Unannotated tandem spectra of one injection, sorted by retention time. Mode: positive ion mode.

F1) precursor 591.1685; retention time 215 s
53.9761 2
54.9201 2
62.0481 2
85.0834 3
185.0427 6
185.0578 3
203.2122 3
205.0471 3
249.0519 9
267.0630 7
321.0583 15
429.1125 64
538.0678 3
591.1679 100

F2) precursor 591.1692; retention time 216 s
104.9816 2
185.0409 6
203.0510 2
249.0520 11
267.0633 10
321.0576 15
381.1220 2
385.1213 3
429.0593 3
429.1126 54
429.1620 4
591.1661 100

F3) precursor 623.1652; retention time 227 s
50.9208 6
68.0808 6
126.8851 7
131.0495 11
143.8587 8
146.0727 16
161.0609 8
161.0959 43
163.0753 17
189.0913 45
212.1399 9
219.0176 20
237.0286 16
277.0396 16
305.0697 10
323.0815 15
352.0608 12
353.0635 8
363.0744 8
367.0777 17
370.0729 12
371.0815 20
385.0972 42
397.0959 21
415.1063 82
433.1173 62
457.1170 25
475.1284 12
487.1284 14
577.1593 100
606.1996 9
619.7264 8

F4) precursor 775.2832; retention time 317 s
137.0602 23
167.0701 11
177.0542 3
181.0497 6
206.7570 3
235.0964 5
357.1312 22
385.1285 5
387.1441 100
593.3239 4
640.4276 3
695.0217 4
747.5844 6

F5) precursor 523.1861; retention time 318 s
52.0538 4
82.9356 5
198.0441 6
237.0289 6
270.8816 7
307.2598 6
343.2246 13
345.2402 19
361.2008 18
437.1846 100
455.1965 21
479.1935 44
523.1795 13

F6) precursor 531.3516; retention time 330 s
134.1442 5
161.1261 5
177.0881 39
193.1194 11
207.0999 15
221.9481 6
223.1297 20
349.8633 6
351.2885 10
518.9138 6
531.3511 100

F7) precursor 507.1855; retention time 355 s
82.8833 2
163.0756 14
174.1777 2
185.0417 3
192.8014 2
221.1167 2
222.2753 2
245.0638 12
251.2990 2
254.7773 2
259.1307 26
268.9526 2
271.0428 18
289.0224 3
289.0529 46
291.3610 2
333.7234 10
420.8942 2
421.1820 20
463.1935 42
507.1814 100

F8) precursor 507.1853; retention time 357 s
55.0802 3
62.9389 3
163.0753 11
185.0435 4
245.0628 13
259.1313 21
271.0421 17
271.0904 7
288.1693 4
289.0531 53
320.8995 4
333.7348 18
420.8964 5
421.1832 19
463.1921 41
507.1811 100

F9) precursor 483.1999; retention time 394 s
52.9118 3
139.0364 8
230.8308 5
237.0736 100
244.8316 4
269.1147 6
271.1128 6
274.9334 4
333.7433 11
333.7841 8
420.9265 5
483.1993 72

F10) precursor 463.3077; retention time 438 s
82.9266 1
163.0728 6
177.0883 11
207.0991 24
209.1144 1
239.1250 5
253.1410 8
269.1364 6
283.1509 5
287.0552 4
315.1775 2
333.6891 2
333.7303 2
463.3033 100

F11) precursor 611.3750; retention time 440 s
83.0330 2
91.0237 2
192.9698 2
236.9814 2
303.0490 2
333.6607 2
333.6958 6
333.7396 3
347.1807 21
355.0704 2
356.0716 3
420.9022 2
433.2535 19
465.2821 4
493.2754 29
494.5255 2
579.3463 7
611.3741 100

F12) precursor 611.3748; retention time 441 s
104.9531 2
187.1498 3
234.2495 2
346.4063 2
347.1801 18
433.2545 22
465.2802 3
493.2742 33
500.1714 3
517.6808 2
579.3506 7
611.3741 100

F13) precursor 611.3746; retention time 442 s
64.9714 4
315.7657 4
333.6735 12
333.7130 10
347.1800 22
355.0692 5
380.9778 4
433.2540 17
465.2835 5
485.3311 5
493.2759 31
579.3507 7
609.5184 5
611.3730 100

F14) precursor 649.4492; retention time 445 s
59.0499 4
131.1067 5
177.0885 86
193.1198 34
207.0990 49
223.1303 100
253.1408 64
269.1723 8
283.1513 4
297.1674 3
299.1832 10
369.2253 5

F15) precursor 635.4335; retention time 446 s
59.0499 5
89.0605 6
131.1069 9
163.0727 23
177.0884 100
179.1040 33
193.1200 36
207.0994 42
209.1155 6
223.1303 96
239.1254 20
251.1243 4
253.1408 43
255.1560 6
269.1349 5
285.1651 3
293.1717 3
325.1979 5
339.2139 4
591.0297 3

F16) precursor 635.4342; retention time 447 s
131.1068 6
163.0728 20
177.0885 100
179.1041 29
193.1197 36
207.0992 49
209.1145 6
223.1304 98
239.1251 23
251.1255 4
253.1409 37
255.1567 7
269.1344 4
269.1729 5
285.1676 4
325.1991 3

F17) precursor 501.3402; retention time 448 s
59.0500 3
131.1069 4
177.0885 8
193.1199 100
223.1303 74
269.1720 18

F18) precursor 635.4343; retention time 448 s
59.0499 4
131.1064 5
163.0727 21
177.0885 100
179.1042 32
193.1198 34
207.0991 50
209.1149 8
223.1304 93
239.1253 21
251.1261 4
253.1408 40
255.1558 8
269.1730 4
285.1667 6
325.1981 4
339.2141 4
369.2247 4

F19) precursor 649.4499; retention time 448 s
59.0500 4
131.1069 5
177.0884 88
193.1198 34
207.0990 48
223.1303 100
253.1408 61
269.1721 9
283.1514 4
299.1826 8
369.2238 4

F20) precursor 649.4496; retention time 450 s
59.0500 4
131.1068 5
177.0884 96
193.1198 37
207.0990 55
223.1302 100
253.1408 60
269.1719 8
283.1510 4
299.1826 9
369.2247 6

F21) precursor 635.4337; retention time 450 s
59.0500 4
131.1071 6
163.0728 21
177.0885 100
179.1041 30
193.1198 33
207.0990 43
209.1149 8
223.1303 84
239.1251 15
251.1257 3
253.1408 33
255.1567 5
269.1374 3
269.1716 4
285.1666 3
325.1982 4
339.2133 3
369.2242 6

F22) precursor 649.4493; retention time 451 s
59.0500 3
131.1069 5
177.0885 93
193.1198 35
207.0990 54
223.1303 100
253.1408 61
269.1721 8
283.1514 4
299.1830 8
369.2253 5

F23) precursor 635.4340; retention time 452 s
59.0500 4
131.1067 6
163.0728 23
177.0885 100
179.1041 29
193.1198 35
207.0991 49
209.1146 11
223.1303 88
239.1251 17
251.1257 4
253.1407 36
255.1562 5
269.1722 3
285.1668 3
325.1995 5
369.2232 5

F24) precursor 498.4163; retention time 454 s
153.0035 18
155.0191 18
171.0140 100
194.0300 4
221.1028 6
223.1181 14
239.1131 32
391.3062 21
407.3026 4
475.4000 36

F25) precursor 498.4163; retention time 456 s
153.0034 17
155.0191 18
171.0140 100
194.0299 4
221.1023 7
223.1181 15
239.1130 34
391.3057 22
457.3880 3
475.4001 36

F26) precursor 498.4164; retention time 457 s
153.0034 17
155.0192 17
171.0140 100
194.0300 5
221.1024 5
223.1181 15
239.1130 31
391.3058 21
475.4003 32

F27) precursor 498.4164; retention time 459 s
153.0035 17
155.0192 17
171.0141 100
194.0303 5
221.1024 6
223.1181 13
239.1131 34
391.3062 24
475.4000 35

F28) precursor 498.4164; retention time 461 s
137.0085 3
153.0034 18
155.0191 17
171.0140 100
194.0303 4
221.1024 6
223.1180 14
239.1130 33
391.3059 23
475.4001 36

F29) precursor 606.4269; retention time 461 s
177.0884 100
178.0922 35
193.1200 21
194.1236 11
207.0989 65
208.1019 22
223.1303 75
224.1335 35
253.1407 58
254.1435 34
269.1723 7
270.1740 3
283.1494 8
284.1545 6
295.1880 14
296.1905 13
299.1820 7
300.1846 4
325.1989 12
326.2022 11
328.2928 3
333.6757 3
342.2337 4
369.2253 3
370.2279 3
371.2401 13
372.2436 28
412.2752 4
459.2174 16
519.2439 11
546.2595 7
547.2697 23
574.2542 9
591.2577 3

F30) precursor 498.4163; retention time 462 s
137.0089 3
153.0035 17
155.0191 19
171.0141 100
194.0300 5
221.1024 6
223.1181 15
239.1130 37
391.3060 22
407.3007 3
475.4001 38

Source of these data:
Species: Liatris spicata
Instrument: Orbitrap Fusion
Setting: botanical garden, adult live plants
Material: stem
Title: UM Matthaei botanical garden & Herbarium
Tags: Plant peptides
